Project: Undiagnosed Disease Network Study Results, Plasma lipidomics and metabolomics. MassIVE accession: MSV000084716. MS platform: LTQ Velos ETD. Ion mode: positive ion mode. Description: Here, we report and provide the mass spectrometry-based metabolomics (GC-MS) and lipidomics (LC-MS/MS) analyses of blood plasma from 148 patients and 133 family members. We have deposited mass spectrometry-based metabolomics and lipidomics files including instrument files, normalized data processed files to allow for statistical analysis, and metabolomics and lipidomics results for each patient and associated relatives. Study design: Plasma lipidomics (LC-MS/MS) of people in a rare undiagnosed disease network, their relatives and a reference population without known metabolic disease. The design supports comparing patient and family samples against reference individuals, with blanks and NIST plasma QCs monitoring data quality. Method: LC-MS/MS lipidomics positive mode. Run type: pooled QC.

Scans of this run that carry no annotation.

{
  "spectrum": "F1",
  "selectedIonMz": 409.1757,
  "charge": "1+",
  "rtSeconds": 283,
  "moz": [123.034,137.090,165.139,179.181,181.111,195.191,207.166,209.129,223.108,225.150,237.108,239.228,249.251,251.128,265.234,267.243,277.304,279.171,291.200,293.160,295.103,305.090,307.136,309.185,321.287,331.279,335.254,347.318,348.297,349.235,351.187,363.373,373.265,390.313,391.269,392.284],
  "intensity": [10,5,4,5,5,6,4,7,10,5,10,4,4,10,5,4,5,11,5,5,17,5,6,10,15,5,7,7,5,27,12,19,13,18,100,8]
}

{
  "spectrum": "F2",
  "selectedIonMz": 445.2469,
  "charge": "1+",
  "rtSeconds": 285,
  "moz": [123.080,135.028,139.132,155.012,169.077,181.077,197.086,209.261,237.183,255.146,269.192,298.157,309.220,313.130,325.279,329.191,333.272,341.224,345.235,371.355,382.402,384.128,385.201,387.317,389.051,399.385,408.838,409.478,410.348,411.368,417.449,426.509,427.326,428.344,429.255,436.778],
  "intensity": [5,4,4,3,3,4,5,4,8,5,4,4,3,8,4,8,7,5,5,3,5,4,22,5,4,17,4,13,11,3,6,11,100,62,34,23]
}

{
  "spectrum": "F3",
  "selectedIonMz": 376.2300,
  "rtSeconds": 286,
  "moz": [99.040,101.059,109.149,111.143,113.129,115.086,123.085,125.042,127.085,137.142,141.123,151.049,152.957,155.101,157.057,169.068,171.159,181.186,183.208,213.167,215.131,229.145,246.095,257.111,271.222,299.261,301.172,313.175,316.257,319.213,320.139,325.191,331.178,341.062,357.284,359.180],
  "intensity": [42,5,5,6,12,7,10,4,4,3,6,6,3,4,57,7,4,4,4,3,4,3,6,4,3,8,4,5,5,8,14,4,7,53,6,100]
}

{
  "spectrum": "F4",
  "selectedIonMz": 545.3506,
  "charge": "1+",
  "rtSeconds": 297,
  "moz": [229.232,245.146,267.176,269.207,283.300,297.218,299.197,355.226,357.119,371.190,391.368,398.847,413.258,415.303,425.253,444.799,446.999,451.330,455.483,457.294,468.343,469.413,471.285,478.125,482.417,485.300,486.344,487.569,488.711,499.349,501.433,509.264,510.406,527.240,528.268,545.356],
  "intensity": [7,5,5,6,6,7,6,10,5,5,5,6,7,20,5,5,9,7,8,9,8,11,6,24,6,25,6,33,5,8,9,8,16,69,49,100]
}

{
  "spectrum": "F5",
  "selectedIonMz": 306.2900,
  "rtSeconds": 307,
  "moz": [97.031,99.127,101.093,109.065,111.128,113.129,122.990,125.144,127.091,150.184,169.214,183.219,187.205,193.094,207.262,219.249,225.209,242.175,243.198,245.302,246.204,247.082,248.173,249.152,250.205,255.184,260.156,261.195,263.191,264.324,270.157,271.111,274.275,278.110,288.255,289.145],
  "intensity": [3,3,5,3,3,4,8,7,3,3,5,3,4,5,10,4,4,3,15,4,7,8,7,4,3,5,8,4,4,3,8,16,7,5,69,100]
}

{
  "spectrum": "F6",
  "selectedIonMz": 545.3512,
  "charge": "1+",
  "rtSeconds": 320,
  "moz": [195.131,239.206,277.920,320.992,321.690,329.260,341.231,344.385,345.092,369.396,387.824,399.193,415.280,425.320,445.204,454.472,459.191,463.172,466.486,469.382,473.301,478.359,479.247,485.041,487.341,498.240,499.421,500.394,501.364,507.424,510.424,525.219,527.261,528.229,536.264,537.016],
  "intensity": [2,2,5,4,4,2,4,4,4,2,5,2,5,2,5,2,2,5,3,3,3,59,3,6,4,4,3,3,2,3,6,2,34,15,100,18]
}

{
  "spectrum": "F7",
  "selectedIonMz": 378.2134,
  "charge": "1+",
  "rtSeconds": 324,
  "moz": [83.113,85.065,99.080,109.109,113.099,115.072,123.138,125.116,127.128,139.160,141.168,142.188,153.115,155.148,157.055,164.155,171.111,173.205,181.222,227.266,231.204,248.189,287.285,289.324,304.203,315.289,318.302,319.727,321.386,322.265,327.254,332.253,343.194,359.234,360.309,361.199],
  "intensity": [8,9,57,13,41,46,20,9,8,7,29,13,8,14,45,6,16,6,9,6,15,29,6,11,6,9,17,7,6,9,9,15,17,12,96,100]
}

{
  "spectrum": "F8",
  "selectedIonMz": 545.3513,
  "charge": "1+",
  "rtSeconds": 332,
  "moz": [164.185,183.060,184.073,193.118,196.099,272.259,273.263,274.266,347.028,425.149],
  "intensity": [4,4,6,4,4,68,100,49,4,5]
}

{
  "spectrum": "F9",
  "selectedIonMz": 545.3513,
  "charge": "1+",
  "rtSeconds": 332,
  "moz": [255.102,272.250,273.243,274.286,371.175,415.121,444.119,445.039,447.195,459.083,478.253,484.966,487.213,510.320,513.343,527.346,528.346,536.473,545.350],
  "intensity": [2,92,100,21,2,6,2,11,2,10,6,4,4,5,2,17,14,3,29]
}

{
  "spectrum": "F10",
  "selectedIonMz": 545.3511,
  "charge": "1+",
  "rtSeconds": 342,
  "moz": [199.179,209.131,215.196,235.185,269.302,272.269,273.270,309.244,327.354,341.082,345.398,355.230,357.163,385.394,415.256,435.855,444.652,445.439,446.291,454.437,457.295,471.424,485.232,486.563,487.360,492.402,499.427,501.373,509.466,510.374,517.534,526.488,527.322,528.374,536.267,536.910],
  "intensity": [6,10,7,8,8,89,100,6,15,7,8,11,8,7,15,7,72,20,31,10,12,7,25,6,14,6,13,7,11,22,6,19,63,52,9,6]
}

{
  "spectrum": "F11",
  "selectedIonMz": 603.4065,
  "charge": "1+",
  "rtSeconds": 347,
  "moz": [133.052,175.125,177.075,211.173,221.122,235.141,255.158,265.159,277.203,279.130,299.202,303.255,309.191,321.214,353.221,367.230,403.339,409.272,447.292,471.278,491.310,515.384,545.353,559.499,585.430],
  "intensity": [5,3,7,2,4,3,2,4,16,4,4,4,5,18,3,2,3,2,2,2,30,11,100,13,5]
}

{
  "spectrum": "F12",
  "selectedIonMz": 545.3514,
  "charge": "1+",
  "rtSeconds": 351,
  "moz": [184.058,185.122,186.063,267.202,272.242,299.187,319.273,328.132,343.260,355.372,357.329,360.227,371.250,399.309,415.096,427.142,433.263,434.425,444.772,446.809,457.344,468.317,469.384,479.090,485.064,486.266,487.325,501.426,509.420,510.266,526.480,527.458,528.322,536.426,538.101,545.355],
  "intensity": [4,3,3,4,3,5,4,3,6,5,4,3,4,4,7,3,3,4,8,3,3,6,7,3,11,3,4,5,6,10,12,39,22,6,3,100]
}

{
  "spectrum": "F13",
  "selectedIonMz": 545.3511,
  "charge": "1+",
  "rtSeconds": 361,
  "moz": [93.912,95.940,104.107,105.110,123.043,133.085,184.074,185.078,186.078,208.819,317.041,320.187,435.006,527.327],
  "intensity": [10,8,75,27,22,11,100,38,48,10,11,9,10,21]
}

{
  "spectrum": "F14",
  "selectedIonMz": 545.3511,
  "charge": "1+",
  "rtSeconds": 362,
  "moz": [181.142,184.040,185.121,186.085,227.136,233.253,239.186,259.153,266.989,268.940,309.156,325.172,341.192,345.221,357.216,385.354,397.427,415.332,427.357,431.221,457.360,459.321,471.325,482.259,483.321,485.135,486.573,487.456,499.384,509.547,510.310,524.419,525.494,526.404,527.401,528.334],
  "intensity": [3,18,11,7,5,2,3,2,3,3,2,3,4,4,3,5,3,7,3,3,6,3,3,3,3,12,4,4,3,9,18,3,3,100,64,35]
}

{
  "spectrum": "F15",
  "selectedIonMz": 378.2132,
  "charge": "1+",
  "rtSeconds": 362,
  "moz": [97.091,99.047,101.137,109.090,111.125,113.137,115.059,121.162,125.045,131.111,139.151,141.135,153.129,157.093,159.018,171.099,190.209,195.123,231.245,235.211,248.246,262.218,266.302,280.136,287.069,289.332,315.282,318.236,322.155,331.343,342.340,343.254,346.398,359.362,360.340,361.218],
  "intensity": [38,66,27,13,25,40,40,7,11,11,8,36,7,51,10,7,8,9,14,11,33,12,7,9,7,8,16,35,10,7,14,21,7,25,100,81]
}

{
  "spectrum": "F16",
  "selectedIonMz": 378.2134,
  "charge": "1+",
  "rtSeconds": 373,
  "moz": [85.094,95.125,97.042,99.054,101.130,109.131,111.115,113.037,115.031,121.103,123.117,125.114,139.102,141.060,142.154,151.096,155.117,157.071,159.068,169.182,195.207,231.227,234.148,248.204,289.286,290.276,311.141,315.226,318.040,320.331,332.358,333.287,343.165,359.393,360.279,361.240],
  "intensity": [8,19,34,55,27,14,22,31,54,8,24,10,11,26,13,13,19,39,7,11,8,15,7,30,15,9,12,13,24,11,10,9,24,32,100,83]
}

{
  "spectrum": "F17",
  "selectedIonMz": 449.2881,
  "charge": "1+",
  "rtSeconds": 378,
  "moz": [115.094,171.218,263.246,295.210,318.209,319.162,335.275,361.266,375.397,385.225,386.696,389.243,391.306,393.011,403.293,404.358,413.343,414.323,430.529,431.369,432.296],
  "intensity": [3,4,3,3,3,5,5,9,3,3,4,16,19,8,9,5,19,5,8,100,11]
}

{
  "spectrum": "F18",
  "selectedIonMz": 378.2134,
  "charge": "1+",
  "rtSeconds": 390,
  "moz": [97.094,99.063,101.099,107.124,109.141,111.060,113.128,115.066,123.120,131.059,137.110,139.062,141.003,142.176,152.916,155.042,157.149,159.143,169.184,195.147,206.170,231.117,236.229,248.249,262.167,289.308,294.784,315.239,317.895,320.222,327.299,334.348,342.295,343.217,360.287,361.274],
  "intensity": [40,64,39,8,8,27,25,47,35,8,19,10,31,7,8,11,52,13,9,8,11,13,8,37,11,11,6,9,24,7,9,7,13,30,99,100]
}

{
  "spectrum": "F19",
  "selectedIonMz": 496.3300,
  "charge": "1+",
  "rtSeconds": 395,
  "moz": [104.082,105.101,184.058,185.057,186.037,476.402,477.367,478.339,479.352],
  "intensity": [12,5,40,15,5,6,100,97,2]
}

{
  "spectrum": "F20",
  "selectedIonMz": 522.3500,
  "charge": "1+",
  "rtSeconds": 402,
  "moz": [104.107,184.074,185.077,186.078,504.338],
  "intensity": [4,100,39,26,4]
}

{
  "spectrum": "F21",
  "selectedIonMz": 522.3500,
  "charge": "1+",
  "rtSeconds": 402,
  "moz": [124.966,184.064,185.054,186.054,413.106,502.451,503.407,504.367,505.280],
  "intensity": [2,89,38,25,2,3,27,100,3]
}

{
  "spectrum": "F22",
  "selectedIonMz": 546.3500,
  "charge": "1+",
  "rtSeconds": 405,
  "moz": [104.107,105.110,125.000,184.074,185.078,186.078,527.334,528.337,546.347],
  "intensity": [38,11,2,100,30,14,6,7,13]
}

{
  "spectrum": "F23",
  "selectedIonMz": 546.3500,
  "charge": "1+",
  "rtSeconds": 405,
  "moz": [184.070,185.081,186.061,527.398,528.377,529.402],
  "intensity": [27,9,2,100,53,11]
}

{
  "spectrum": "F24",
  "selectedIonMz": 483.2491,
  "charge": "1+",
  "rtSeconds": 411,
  "moz": [104.107,105.110,146.982,184.074,185.078,299.259,337.275,359.257,439.223,464.315,465.319,483.250],
  "intensity": [30,3,32,77,8,2,17,2,4,7,4,100]
}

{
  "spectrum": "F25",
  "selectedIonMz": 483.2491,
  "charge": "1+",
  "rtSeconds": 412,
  "moz": [147.036,184.118,337.338,359.360,464.404,465.362],
  "intensity": [6,32,5,6,100,27]
}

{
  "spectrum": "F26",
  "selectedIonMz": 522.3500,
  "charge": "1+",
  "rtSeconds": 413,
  "moz": [184.056,185.081,186.054,502.461,503.383,504.367],
  "intensity": [27,10,6,4,43,100]
}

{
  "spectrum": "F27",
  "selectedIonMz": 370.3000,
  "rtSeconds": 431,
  "moz": [227.104,241.122,310.178,353.153],
  "intensity": [68,50,2,100]
}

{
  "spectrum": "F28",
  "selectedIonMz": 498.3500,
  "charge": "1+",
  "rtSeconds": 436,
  "moz": [184.095,185.074,186.050,478.440,479.388,480.419],
  "intensity": [100,36,15,3,85,74]
}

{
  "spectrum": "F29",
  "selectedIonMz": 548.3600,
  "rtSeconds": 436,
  "moz": [104.107,105.110,184.074,185.078,186.078,258.106,529.349,530.353,548.362],
  "intensity": [44,14,100,33,22,2,3,11,50]
}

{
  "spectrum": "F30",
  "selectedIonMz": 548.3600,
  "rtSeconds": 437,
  "moz": [184.105,185.067,529.396,530.388],
  "intensity": [25,7,100,38]
}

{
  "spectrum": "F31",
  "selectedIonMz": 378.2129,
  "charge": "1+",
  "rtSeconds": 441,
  "moz": [93.127,95.129,97.098,99.048,101.094,109.149,112.987,115.057,137.124,139.047,141.022,142.071,151.197,155.194,157.105,158.921,173.072,192.166,195.153,221.175,231.111,248.079,261.302,275.204,280.219,315.276,317.284,318.196,320.382,332.327,336.188,342.262,343.236,359.305,360.254,361.178],
  "intensity": [6,17,41,46,19,7,27,35,10,8,25,14,13,9,38,12,5,6,11,7,7,32,7,7,6,9,7,22,7,11,8,7,18,23,100,87]
}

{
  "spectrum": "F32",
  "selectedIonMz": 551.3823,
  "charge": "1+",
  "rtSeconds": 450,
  "moz": [146.982,346.335,368.316,491.303,492.309,551.384],
  "intensity": [100,55,5,3,98,20]
}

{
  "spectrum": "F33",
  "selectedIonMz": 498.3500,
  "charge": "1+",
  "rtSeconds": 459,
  "moz": [104.106,105.076,184.082,185.054,186.079,478.651,479.369,480.350],
  "intensity": [8,3,31,10,3,5,100,55]
}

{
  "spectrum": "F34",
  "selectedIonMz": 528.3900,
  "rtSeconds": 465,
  "moz": [104.107,184.074,258.111,510.384,528.395],
  "intensity": [44,100,2,13,53]
}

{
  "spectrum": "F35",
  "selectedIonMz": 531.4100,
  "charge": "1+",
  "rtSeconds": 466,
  "moz": [104.107,105.110,184.074,185.078,186.078,512.394,513.396],
  "intensity": [40,13,100,35,21,5,10]
}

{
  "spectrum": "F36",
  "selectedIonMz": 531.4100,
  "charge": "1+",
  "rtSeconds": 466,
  "moz": [184.088,185.050,186.039,511.499,512.439,513.395],
  "intensity": [32,10,5,3,100,80]
}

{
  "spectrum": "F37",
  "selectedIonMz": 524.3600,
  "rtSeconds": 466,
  "moz": [184.075,185.069,186.060,504.523,505.420,506.383],
  "intensity": [30,11,5,4,62,100]
}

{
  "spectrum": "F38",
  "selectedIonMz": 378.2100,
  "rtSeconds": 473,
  "moz": [95.060,97.025,99.017,101.102,109.058,111.100,113.088,115.033,121.111,123.114,137.096,139.096,141.124,142.077,151.106,155.098,156.987,159.134,179.111,195.180,196.127,231.140,248.047,290.232,301.228,304.190,315.223,318.305,326.176,342.233,343.198,347.955,359.352,360.281,361.160,378.209],
  "intensity": [16,29,38,20,10,19,29,46,9,21,16,9,19,10,6,8,51,10,7,36,20,11,25,14,13,7,12,18,6,8,22,7,29,85,100,95]
}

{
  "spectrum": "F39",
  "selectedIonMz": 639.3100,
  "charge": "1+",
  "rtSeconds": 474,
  "moz": [337.024,338.028,339.030,393.087,394.091,395.093,470.123,471.124,525.182,526.186,527.188,582.248,583.251,639.313],
  "intensity": [3,3,2,5,9,7,2,3,2,16,30,27,100,15]
}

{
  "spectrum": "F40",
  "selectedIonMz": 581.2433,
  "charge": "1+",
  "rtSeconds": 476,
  "moz": [147.118,239.048,295.110,337.025,393.088,394.091,469.120,470.123,525.182,526.186,581.245],
  "intensity": [5,6,3,31,45,3,19,2,85,9,100]
}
